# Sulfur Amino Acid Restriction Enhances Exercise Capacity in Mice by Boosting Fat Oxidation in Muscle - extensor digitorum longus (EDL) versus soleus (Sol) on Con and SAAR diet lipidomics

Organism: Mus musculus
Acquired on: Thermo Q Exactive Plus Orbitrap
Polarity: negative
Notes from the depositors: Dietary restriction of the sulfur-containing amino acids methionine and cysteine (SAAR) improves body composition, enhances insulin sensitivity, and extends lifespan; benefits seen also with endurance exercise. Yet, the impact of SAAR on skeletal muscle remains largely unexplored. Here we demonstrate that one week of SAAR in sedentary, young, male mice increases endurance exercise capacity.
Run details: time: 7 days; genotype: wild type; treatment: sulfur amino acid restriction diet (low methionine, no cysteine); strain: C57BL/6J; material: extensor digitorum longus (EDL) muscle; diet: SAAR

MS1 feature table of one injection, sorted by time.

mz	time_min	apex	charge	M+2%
700.481	15.57	3.7e4	-	-
599.490	15.57	3.5e4	-	-
752.532	15.59	7.3e4	-	-
675.523	15.59	4.8e4	-	-
777.620	15.59	4.7e4	-	-
957.851	15.59	4.3e4	-	-
722.650	15.59	4.1e4	-	-
439.379	15.59	4.0e4	-	-
355.112	15.59	4.0e4	-	-
782.589	15.59	3.6e4	-	-
770.570	15.62	6.4e4	-	-
681.532	15.62	5.8e4	-	-
453.395	15.62	4.1e4	-	-
767.688	15.62	3.6e4	-	-
415.198	15.62	3.1e4	-	-
751.361	15.64	7.2e4	-	-
397.159	15.64	4.5e4	-	-
695.549	15.64	3.6e4	-	-
387.026	15.66	6.9e4	-	-
216.880	15.66	5.5e4	-	-
483.133	15.66	5.0e4	-	-
221.843	15.66	4.3e4	-	-
327.145	15.66	4.2e4	-	-
273.063	15.66	3.9e4	-	-
818.569	15.69	9.7e4	1	-
424.178	15.69	6.6e4	-	-
647.574	15.69	6.1e4	-	-
519.149	15.69	4.1e4	-	-
973.811	15.71	6.5e4	-	-
788.561	15.71	6.0e4	-	-
255.102	15.71	6.0e4	-	-
793.541	15.71	4.7e4	-	-
461.239	15.71	4.4e4	-	-
423.112	15.71	4.2e4	-	-
239.202	15.71	4.0e4	-	-
415.234	15.71	3.6e4	-	-
297.135	15.71	3.5e4	-	-
742.973	15.73	4.6e4	-	-
846.600	15.73	4.2e4	-	-
217.108	15.73	3.7e4	-	-
625.507	15.76	1.1e5	-	-
325.311	15.76	4.8e4	-	-
243.087	15.76	4.3e4	-	-
347.171	15.76	3.9e4	-	-
627.577	15.78	5.6e4	-	-
283.155	15.78	5.1e4	-	-
819.650	15.78	4.4e4	-	-
213.077	15.78	4.2e4	-	-
692.960	15.78	4.1e4	-	-
701.514	15.80	7.8e4	-	-
929.649	15.80	7.6e4	1	-
705.678	15.80	7.3e4	-	-
285.134	15.80	6.7e4	-	-
211.063	15.80	5.2e4	-	-
271.155	15.80	3.9e4	-	-
701.578	15.83	1.1e5	-	-
916.625	15.83	6.4e4	-	-
253.145	15.83	4.4e4	-	-
934.565	15.85	9.4e4	-	-
283.119	15.85	5.1e4	-	-
838.308	15.85	4.8e4	-	-
666.963	15.85	3.9e4	-	-
860.637	15.87	1.0e5	-	-
892.568	15.87	8.9e4	1	-
624.068	15.87	8.0e4	-	-
255.363	15.87	6.6e4	-	-
290.969	15.87	6.3e4	-	-
283.415	15.87	6.1e4	-	-
685.589	15.87	6.0e4	-	-
623.069	15.87	5.7e4	-	-
311.223	15.87	4.5e4	-	-
791.551	15.90	9.5e4	-	-
465.468	15.90	8.1e4	-	-
824.663	15.90	7.0e4	-	-
662.970	15.90	6.5e4	-	-
310.177	15.90	3.8e4	-	-
714.624	15.92	9.1e4	-	-
841.740	15.92	6.0e4	-	-
417.322	15.92	4.3e4	-	-
761.294	15.92	4.1e4	-	-
729.530	15.95	1.2e5	-	-
610.562	15.95	1.0e5	-	-
495.442	15.95	6.2e4	-	-
789.665	15.95	4.2e4	-	-
313.130	15.97	5.0e4	-	-
695.549	15.99	1.0e5	1	-
699.479	15.99	1.0e5	1	-
684.599	15.99	7.5e4	-	-
366.271	15.99	6.1e4	-	-
782.589	15.99	4.9e4	-	-
982.773	15.99	3.7e4	-	-
924.676	16.02	6.1e4	-	-
283.155	16.02	4.6e4	-	-
858.597	16.02	4.0e4	-	-
201.802	16.04	9.4e4	-	-
283.111	16.04	6.0e4	-	-
213.113	16.04	4.7e4	-	-
810.278	16.04	4.4e4	-	-
977.887	16.06	8.0e4	-	-
942.689	16.06	7.6e4	-	-
